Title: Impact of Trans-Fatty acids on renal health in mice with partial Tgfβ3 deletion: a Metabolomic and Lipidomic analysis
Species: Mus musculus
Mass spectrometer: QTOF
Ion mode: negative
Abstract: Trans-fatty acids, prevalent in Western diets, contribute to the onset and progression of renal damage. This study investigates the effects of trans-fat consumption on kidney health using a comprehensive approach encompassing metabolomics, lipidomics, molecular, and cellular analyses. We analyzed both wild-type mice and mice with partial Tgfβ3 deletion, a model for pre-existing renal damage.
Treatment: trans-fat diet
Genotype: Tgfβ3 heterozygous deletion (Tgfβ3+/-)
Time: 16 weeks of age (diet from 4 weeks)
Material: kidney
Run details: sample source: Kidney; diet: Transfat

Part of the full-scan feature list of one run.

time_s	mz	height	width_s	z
1989	344.855	1.0e3	21	-
1989	294.979	9.5e2	11	-
1989	208.870	8.7e2	11	-
1990	342.854	2.4e3	32	-
1990	330.898	2.4e3	33	-
1990	542.905	1.1e3	33	-
1990	748.781	1.0e3	27	-
1990	682.792	1.0e3	20	-
1990	642.898	8.9e2	24	-
1991	86.952	2.4e3	44	-
1991	678.795	1.1e3	33	1
1991	610.808	1.0e3	36	-
1992	592.901	1.3e3	22	-
1993	260.916	2.3e3	34	-
1993	476.832	1.9e3	32	-
1993	544.820	1.6e3	31	-
1993	196.962	9.2e2	23	-
1994	88.945	1.4e3	33	-
1994	132.935	1.2e3	33	-
1994	514.888	1.0e3	26	-
1994	692.893	9.3e2	22	-
1995	326.878	1.4e3	13	-
1995	206.875	8.6e2	18	-
1996	139.892	2.4e3	20	-
1996	458.862	1.5e3	32	-
1996	473.837	1.2e3	32	-
1996	196.921	1.2e3	37	-
1996	339.861	1.1e3	18	-
1996	191.945	1.1e3	9	-
1997	594.837	1.1e3	30	-
1998	136.894	1.7e3	30	-
1998	376.927	1.5e3	79	-
1998	138.891	1.1e3	38	-
1998	662.821	9.2e2	30	-
2000	642.961	1.0e3	40	-
2001	528.851	9.2e2	26	-
2002	390.904	9.1e2	29	-
2002	473.285	8.9e2	13	-
2004	203.973	2.7e3	27	-
2004	96.939	1.6e3	40	-
2004	109.029	9.6e2	28	-
2005	1036.993	1.7e3	125	-
2005	173.962	1.2e3	41	-
2005	408.844	9.6e2	30	-
2005	171.947	9.1e2	22	-
2006	217.952	2.1e3	35	-
2006	474.834	1.9e3	35	-
2006	483.857	1.8e3	9	-
2006	539.896	1.5e3	48	-
2006	344.862	1.2e3	36	-
2006	525.917	1.1e3	37	-
2006	1075.617	9.7e2	11	-
2006	540.819	9.6e2	33	-
2006	672.779	9.1e2	7	-
2007	340.858	3.4e3	37	-
2007	186.934	3.4e3	40	-
2007	176.909	3.0e3	31	-
2007	206.942	2.6e3	38	-
2007	57.962	2.5e3	18	-
2007	349.904	2.3e3	11	-
2007	337.864	2.3e3	29	-
2007	188.942	2.2e3	12	-
2007	472.833	2.0e3	7	-
2007	173.909	2.0e3	33	-
2007	70.999	2.0e3	22	-
2007	456.861	1.9e3	11	-
2007	351.904	1.8e3	31	-
2007	141.890	1.4e3	31	-
2007	481.858	1.3e3	11	-
2007	172.910	1.2e3	27	-
2007	175.910	1.2e3	13	-
2007	1061.637	9.6e2	12	-
2007	353.899	8.8e2	13	-
2008	306.910	3.0e3	12	-
2008	187.942	2.9e3	19	-
2008	148.901	2.6e3	33	-
2008	174.908	2.3e3	10	-
2008	200.940	2.2e3	37	-
2008	170.912	1.9e3	21	-
2008	526.851	1.8e3	8	-
2008	512.872	1.6e3	8	-
2008	471.835	1.5e3	13	-
2008	406.851	1.3e3	29	-
2008	524.850	1.3e3	20	-
2008	601.794	1.0e3	5	-
2008	618.770	1.0e3	9	-
2009	142.896	3.1e3	40	-
2009	231.931	3.0e3	27	-
2009	131.951	2.9e3	700	-
2009	388.874	2.6e3	9	-
2009	372.900	1.9e3	9	-
2009	390.874	1.4e3	27	-
2009	604.792	1.1e3	11	-
2009	508.873	1.0e3	22	-
2010	232.892	2.6e3	8	-
2010	144.943	2.5e3	13	-
2010	418.894	2.1e3	5	-
2010	452.845	2.1e3	11	-
2010	318.892	1.8e3	7	-
2010	502.854	1.8e3	6	-
